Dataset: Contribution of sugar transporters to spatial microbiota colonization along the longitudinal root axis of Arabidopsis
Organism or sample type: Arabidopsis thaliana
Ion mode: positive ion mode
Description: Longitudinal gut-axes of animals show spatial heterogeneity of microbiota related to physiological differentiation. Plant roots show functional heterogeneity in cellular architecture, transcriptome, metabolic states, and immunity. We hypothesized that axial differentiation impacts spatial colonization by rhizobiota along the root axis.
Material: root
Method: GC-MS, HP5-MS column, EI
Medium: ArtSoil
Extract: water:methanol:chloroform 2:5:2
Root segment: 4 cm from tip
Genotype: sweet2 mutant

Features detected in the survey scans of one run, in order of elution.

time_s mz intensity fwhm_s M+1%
1373 339.0 1.3e3 2 -
1376 121.0 1.3e3 12 -
1377 166.1 1.2e3 4 -
1378 97.0 3.2e3 23 -
1381 146.0 1.2e3 2 -
1382 487.2 5.5e3 4 43
1389 482.4 1.3e3 2 -
1392 299.0 1.8e3 3 -
1392 297.1 4.9e3 2 29
1392 232.0 3.7e3 3 -
1392 231.0 1.2e3 3 -
1393 233.0 1.1e3 3 -
1399 215.1 1.6e3 2 -
1399 175.1 2.2e3 3 -
1399 155.0 1.8e3 3 -
1399 201.1 1.5e3 3 -
1399 256.0 1.4e3 3 -
1399 247.1 1.2e3 2 -
1399 81.1 4.8e3 3 -
1399 342.2 4.6e3 3 -
1399 159.1 4.1e3 3 -
1399 109.0 3.8e3 3 -
1399 146.1 2.5e3 2 -
1399 203.1 2.4e3 3 -
1399 122.0 1.6e3 2 -
1399 139.0 1.2e3 3 -
1399 92.0 1.2e3 3 -
1399 199.0 1.2e3 2 -
1399 118.0 1.2e3 4 -
1399 472.4 5.3e3 2 40
1399 105.0 4.5e3 4 -
1399 107.0 4.5e3 2 -
1399 163.0 3.8e3 4 -
1399 93.0 3.1e3 3 -
1399 261.2 3.1e3 2 -
1399 120.0 3.1e3 2 -
1399 143.0 3.0e3 2 -
1399 130.0 2.9e3 3 -
1399 213.1 2.6e3 2 -
1399 160.1 2.5e3 2 -
